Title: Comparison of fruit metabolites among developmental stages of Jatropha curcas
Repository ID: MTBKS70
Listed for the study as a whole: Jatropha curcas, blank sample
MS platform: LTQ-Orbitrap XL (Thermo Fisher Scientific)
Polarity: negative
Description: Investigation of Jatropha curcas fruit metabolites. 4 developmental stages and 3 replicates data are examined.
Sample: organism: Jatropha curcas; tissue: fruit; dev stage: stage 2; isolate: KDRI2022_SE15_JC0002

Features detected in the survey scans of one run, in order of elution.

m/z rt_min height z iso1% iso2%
330.879 5.68 3.6e6 - - -
466.811 5.68 2.0e6 - - -
564.788 5.68 1.8e6 - - -
602.744 5.68 1.1e6 - - -
194.946 5.71 1.2e7 - - -
292.923 5.71 4.8e6 - - -
428.856 5.71 2.7e6 - - -
390.900 5.71 1.2e6 - - -
526.832 5.71 1.2e6 - - -
412.965 5.73 3.0e6 1 7 5
375.009 5.73 2.7e6 1 5 2
446.079 5.73 2.1e6 1 14 4
259.022 5.73 1.7e6 - - -
350.965 5.73 1.4e6 1 6 32
277.033 5.76 1.4e7 1 6 2
277.023 5.76 2.1e6 1 6 -
457.096 5.76 2.0e6 1 9 -
439.085 5.76 1.3e6 1 11 -
528.165 5.76 1.2e6 1 23 -
215.033 5.79 4.0e7 - - -
312.093 5.79 9.0e6 1 11 -
395.096 5.79 2.8e6 1 12 32
132.030 5.81 2.5e7 1 5 1
230.007 5.81 1.0e7 1 4 1
389.093 5.81 2.3e6 1 12 2
365.940 5.81 1.2e6 - - -
327.984 5.81 1.1e6 - - -
191.020 5.84 4.4e6 1 6 1
307.007 5.84 1.4e6 1 6 -
243.039 5.87 2.5e6 1 4 -
145.062 5.87 2.1e6 1 4 -
181.038 5.87 1.3e6 - - -
186.965 5.90 6.6e6 - - -
209.030 5.93 7.3e6 1 6 1
282.083 5.93 1.4e6 1 10 -
355.088 5.93 1.4e6 1 12 -
132.030 5.95 5.5e6 - - -
325.125 5.95 2.2e6 1 10 -
228.064 5.95 1.4e6 - - -
354.109 5.95 1.1e6 - - -
217.030 5.98 1.4e7 - - -
146.046 5.98 4.3e6 1 5 -
216.036 5.98 2.8e6 - - -
395.096 5.98 2.6e6 - - -
326.109 6.01 2.5e6 1 10 2
291.048 6.01 1.9e6 1 7 -
238.093 6.01 1.6e6 1 8 -
101.024 6.03 2.0e6 1 5 -
269.051 6.06 5.3e7 1 9 2
179.056 6.06 2.6e7 - - -
195.051 6.06 1.6e7 1 6 1
119.035 6.06 1.7e6 1 4 -
225.061 6.09 8.9e7 1 8 2
405.124 6.09 3.5e6 1 11 2
375.114 6.09 2.9e6 1 11 2
461.150 6.14 5.9e6 1 14 2
505.140 6.14 2.8e6 1 16 2
119.035 6.14 1.9e6 1 3 -
113.024 6.14 1.6e6 1 5 -
179.056 6.17 3.2e7 1 0 1
180.059 6.17 2.1e6 1 18 -
143.035 6.17 1.4e6 1 6 -
359.119 6.17 1.2e6 1 10 -
417.124 6.19 8.8e6 1 15 3
237.061 6.19 8.1e6 1 8 1
528.165 6.19 3.7e6 1 23 4
161.045 6.19 3.4e6 1 6 1
399.025 6.22 2.2e6 1 13 58
165.040 6.25 2.4e7 1 5 1
382.135 6.25 1.4e7 1 16 1
202.072 6.25 1.3e7 1 9 1
345.103 6.25 1.3e7 1 11 2
439.085 6.25 1.6e6 1 11 -
544.187 6.27 1.3e7 1 19 3
579.177 6.27 2.8e6 1 15 -
223.046 6.30 6.3e6 1 6 -
135.030 6.30 3.3e6 - - -
507.156 6.30 2.0e6 1 15 3
315.093 6.36 6.0e6 1 9 2
135.030 6.38 1.0e7 1 4 1
377.085 6.38 2.3e6 - - -
690.217 6.38 2.0e6 1 24 5
299.098 6.38 1.3e6 1 10 -
477.145 6.41 1.7e7 1 17 2
431.103 6.41 9.5e6 1 14 2
719.201 6.41 2.2e6 1 22 25
773.219 6.41 1.9e6 1 21 8
819.261 6.41 1.7e6 1 31 8
609.187 6.44 3.0e6 1 19 4
267.072 6.44 1.1e6 1 11 -
341.108 6.47 1.1e7 1 11 1
1071.345 6.47 3.2e6 1 37 12
1367.455 6.47 1.2e6 1 56 24
387.114 6.50 4.9e7 1 15 2
729.229 6.50 4.7e7 1 28 7
683.224 6.50 9.2e6 1 22 5
1025.340 6.50 3.5e6 1 38 13
561.077 6.50 1.8e6 1 18 61
533.135 6.55 1.4e6 1 21 -
491.124 6.55 1.1e6 1 16 -
149.009 6.58 1.7e6 - - -
191.020 6.58 1.5e6 1 6 -
875.287 6.60 5.9e6 1 29 8
591.176 6.60 3.9e6 1 20 6
933.292 6.60 3.7e6 1 34 9
359.119 6.60 1.2e6 1 11 -
533.171 6.63 4.4e7 1 21 4
281.051 6.63 3.5e6 1 8 -
426.021 6.63 1.5e6 - - -
191.056 6.65 1.1e8 1 0 1
505.176 6.65 8.5e6 1 16 2
192.059 6.65 8.5e6 1 16 1
695.224 6.68 3.6e6 1 22 5
383.119 6.70 1.6e8 1 15 3
191.056 6.70 1.1e8 1 0 1
421.075 6.75 1.1e6 1 13 6
179.056 6.78 2.3e7 1 6 1
371.119 6.78 1.2e7 1 13 2
520.166 6.78 4.1e6 1 38 4
670.219 6.78 2.3e6 1 29 6
328.103 6.80 5.3e6 1 13 1
415.108 6.83 1.9e7 1 15 2
205.035 6.85 3.5e6 1 7 2
723.218 6.85 1.7e6 1 25 7
223.046 6.88 4.6e6 1 6 2
251.040 6.88 4.4e6 1 7 1
173.009 6.88 3.6e6 1 5 -
269.051 6.88 3.6e6 1 8 4
742.067 6.88 3.2e6 1 19 5
219.014 6.88 1.6e6 - - -
129.019 6.88 1.6e6 1 4 -
313.041 6.91 1.9e6 1 8 -
572.154 6.91 1.4e6 1 26 3
365.156 6.91 1.3e6 1 14 -
236.023 6.91 1.1e6 - - -
209.066 6.94 9.8e6 1 7 -
173.093 6.94 6.0e6 1 5 -
397.145 6.94 4.5e6 1 12 -
433.119 6.94 2.0e6 1 14 -
401.129 6.94 1.7e6 1 10 -
401.093 6.96 2.8e6 1 11 -
365.119 6.96 1.2e6 1 14 -
348.102 6.96 1.1e6 1 14 -
149.045 6.99 8.6e6 1 6 -
373.098 6.99 1.7e6 1 10 -
144.030 6.99 1.2e6 - - -
341.072 7.02 6.6e6 1 10 -
371.082 7.02 6.5e6 1 12 2
383.082 7.02 5.0e6 1 12 2
281.014 7.02 2.1e6 1 8 -
336.057 7.05 1.8e7 1 12 -
144.030 7.05 8.8e6 1 5 -
237.025 7.05 4.6e6 1 7 1
383.046 7.05 4.0e6 - - -
133.014 7.05 3.9e6 - - -
540.128 7.05 2.8e6 1 21 -
365.036 7.05 1.8e6 - - -
413.056 7.05 1.4e6 - - -
410.988 7.05 1.2e6 1 10 67
221.030 7.05 1.2e6 - - -
486.145 7.05 1.2e6 - - -
456.135 7.05 1.1e6 - - -
191.019 7.05 1.1e6 - - -
325.041 7.08 9.3e6 1 10 2
115.004 7.08 1.8e6 1 16 -
648.198 7.08 1.7e6 - - -
473.150 7.08 1.4e6 1 15 -
637.182 7.10 3.7e6 1 18 5
605.192 7.10 2.2e6 1 22 -
337.077 7.10 1.6e6 - - -
643.171 7.10 1.6e6 1 27 -
777.193 7.10 1.2e6 1 26 -
739.213 7.10 1.2e6 1 25 -
267.035 7.13 8.6e6 1 7 2
455.103 7.13 1.3e6 - - -
133.014 7.16 1.1e8 1 4 1
115.004 7.16 7.4e6 1 4 1
611.143 7.18 6.3e6 1 17 6
133.014 7.21 7.4e7 - - -
475.129 7.27 1.1e6 1 18 4
304.991 7.29 2.3e6 1 8 -
133.016 7.32 1.1e6 - - -
133.014 7.35 4.9e7 1 7 -
145.014 7.41 2.2e6 1 4 -
207.051 7.61 2.9e6 - - -
179.056 7.64 7.7e6 - - -
161.045 7.64 2.0e6 - - -
133.014 7.81 3.7e7 - - -
133.014 7.98 3.1e7 - - -
203.019 8.00 1.7e6 - - -
203.019 8.18 4.9e6 - - -
179.056 8.24 7.6e6 - - -
203.019 8.30 5.2e6 1 6 1
173.045 8.39 1.7e6 1 8 -
348.101 8.42 4.1e6 - - -
219.050 8.42 1.3e6 - - -
173.045 8.47 1.6e6 - - -
160.956 8.59 1.3e6 - - -
133.050 8.65 2.1e6 1 5 -
111.009 8.74 2.3e6 - - -
